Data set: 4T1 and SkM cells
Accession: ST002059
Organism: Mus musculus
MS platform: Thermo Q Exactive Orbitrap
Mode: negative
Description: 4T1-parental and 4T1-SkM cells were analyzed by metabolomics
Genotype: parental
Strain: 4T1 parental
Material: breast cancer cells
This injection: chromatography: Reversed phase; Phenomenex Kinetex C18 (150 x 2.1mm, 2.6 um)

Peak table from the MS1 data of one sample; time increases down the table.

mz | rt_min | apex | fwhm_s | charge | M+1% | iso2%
329.249 | 2.57 | 3.6e4 | 2 | - | - | -
341.270 | 2.57 | 2.5e4 | 3 | 1 | 20 | -
92.024 | 2.57 | 2.4e4 | 5 | - | - | -
299.259 | 2.57 | 1.2e4 | 2 | - | - | -
223.020 | 2.57 | 3.5e3 | 8 | - | - | -
115.002 | 2.57 | 3.1e3 | 6 | - | - | -
169.086 | 2.57 | 2.7e3 | 6 | - | - | -
112.954 | 2.57 | 2.4e3 | 2 | - | - | -
118.931 | 2.58 | 3.0e4 | 2 | - | - | -
125.899 | 2.58 | 7.8e3 | 5 | - | - | -
164.034 | 2.58 | 3.6e3 | 25 | - | - | -
389.520 | 2.58 | 3.4e3 | 2 | - | - | -
155.070 | 2.58 | 2.6e3 | 3 | - | - | -
871.691 | 2.58 | 2.3e3 | 3 | - | - | -
134.864 | 2.59 | 2.8e4 | 3 | - | - | -
130.086 | 2.59 | 9.3e3 | 31 | - | - | -
299.223 | 2.59 | 6.0e3 | 3 | - | - | -
84.989 | 2.59 | 2.6e3 | 8 | - | - | -
187.133 | 2.59 | 2.6e3 | 9 | - | - | -
407.284 | 2.59 | 2.1e3 | 3 | - | - | -
180.972 | 2.60 | 4.2e3 | 6 | - | - | -
129.038 | 2.60 | 3.2e3 | 3 | - | - | -
131.035 | 2.60 | 2.2e4 | 3 | - | - | -
129.030 | 2.60 | 3.2e3 | 7 | - | - | -
184.062 | 2.60 | 3.1e3 | 4 | - | - | -
165.040 | 2.60 | 2.8e3 | 4 | - | - | -
583.513 | 2.61 | 1.9e4 | 3 | 1 | 50 | -
297.244 | 2.61 | 1.9e4 | 2 | - | - | -
221.067 | 2.61 | 3.0e3 | 6 | - | - | -
524.278 | 2.62 | 2.3e4 | 5 | 1 | 28 | -
239.060 | 2.62 | 7.2e3 | 3 | - | - | -
830.592 | 2.62 | 7.1e3 | 31 | 1 | 54 | -
162.019 | 2.62 | 3.7e3 | 16 | - | - | -
677.449 | 2.62 | 3.2e3 | 19 | - | - | -
561.437 | 2.62 | 2.2e3 | 3 | - | - | -
299.044 | 2.63 | 3.3e3 | 14 | - | - | -
459.327 | 2.63 | 3.2e3 | 11 | - | - | -
159.868 | 2.63 | 2.5e3 | 4 | - | - | -
212.005 | 2.63 | 2.4e3 | 8 | - | - | -
141.985 | 2.63 | 2.2e3 | 6 | - | - | -
239.202 | 2.63 | 2.2e3 | 3 | - | - | -
92.927 | 2.64 | 3.2e4 | 13 | - | - | -
118.931 | 2.64 | 2.6e4 | 4 | - | - | -
99.924 | 2.64 | 9.0e3 | 7 | - | - | -
455.277 | 2.64 | 6.6e3 | 6 | - | - | -
180.989 | 2.64 | 5.3e3 | 3 | - | - | -
230.986 | 2.64 | 5.2e3 | 10 | - | - | -
130.991 | 2.64 | 4.9e3 | 15 | - | - | -
442.265 | 2.64 | 4.6e3 | 7 | - | - | -
128.958 | 2.64 | 3.9e3 | 32 | - | - | -
145.086 | 2.64 | 3.8e3 | 23 | - | - | -
282.208 | 2.64 | 3.0e3 | 3 | - | - | -
137.966 | 2.64 | 2.0e3 | 3 | - | - | -
279.233 | 2.64 | 9.2e4 | 2 | 1 | 22 | -
641.091 | 2.64 | 1.8e4 | 2 | - | - | -
847.626 | 2.64 | 6.7e3 | 26 | - | - | -
136.963 | 2.64 | 3.3e3 | 10 | - | - | -
152.034 | 2.64 | 2.1e3 | 7 | - | - | -
552.273 | 2.65 | 4.0e3 | 3 | - | - | -
411.251 | 2.65 | 2.3e3 | 8 | - | - | -
330.291 | 2.66 | 5.6e3 | 21 | - | - | -
105.018 | 2.66 | 3.5e3 | 32 | - | - | -
179.055 | 2.66 | 2.0e3 | 6 | - | - | -
248.080 | 2.67 | 6.3e4 | 2 | - | - | -
415.307 | 2.67 | 3.6e4 | 2 | - | - | -
401.291 | 2.67 | 3.0e4 | 2 | - | - | -
109.039 | 2.67 | 1.8e4 | 6 | - | - | -
391.262 | 2.67 | 1.7e4 | 2 | - | - | -
332.175 | 2.67 | 6.5e3 | 5 | - | - | -
845.608 | 2.67 | 5.6e3 | 19 | - | - | -
138.066 | 2.67 | 5.4e3 | 4 | - | - | -
107.037 | 2.67 | 4.8e3 | 3 | - | - | -
525.310 | 2.67 | 3.1e3 | 7 | - | - | -
405.287 | 2.67 | 2.9e3 | 12 | - | - | -
613.384 | 2.67 | 2.9e3 | 11 | - | - | -
142.981 | 2.67 | 2.9e3 | 8 | - | - | -
113.023 | 2.67 | 2.4e3 | 3 | - | - | -
149.046 | 2.67 | 2.3e3 | 5 | - | - | -
185.154 | 2.68 | 3.8e3 | 12 | - | - | -
84.027 | 2.68 | 3.7e3 | 12 | - | - | -
375.094 | 2.68 | 2.5e3 | 4 | - | - | -
351.291 | 2.69 | 4.0e3 | 2 | - | - | -
822.575 | 2.69 | 3.6e3 | 9 | - | - | -
189.016 | 2.69 | 2.8e3 | 4 | - | - | -
256.846 | 2.69 | 2.3e3 | 7 | - | - | -
184.959 | 2.69 | 1.8e3 | 3 | - | - | -
99.007 | 2.70 | 2.7e3 | 19 | - | - | -
299.259 | 2.70 | 9.7e3 | 3 | - | - | -
125.899 | 2.70 | 9.6e3 | 12 | - | - | -
208.105 | 2.70 | 2.4e3 | 5 | - | - | -
365.248 | 2.71 | 6.2e4 | 2 | - | - | -
248.080 | 2.71 | 5.5e4 | 2 | 2 | 30 | -
571.513 | 2.71 | 3.4e4 | 3 | 1 | 42 | -
305.249 | 2.71 | 2.9e4 | 2 | 1 | 28 | -
367.244 | 2.71 | 1.9e4 | 2 | - | - | -
392.320 | 2.71 | 1.2e4 | 43 | - | - | -
244.985 | 2.71 | 8.9e3 | 16 | - | - | -
337.205 | 2.71 | 8.7e3 | 2 | - | - | -
187.006 | 2.71 | 7.2e3 | 3 | - | - | -
323.220 | 2.71 | 5.1e3 | 4 | - | - | -
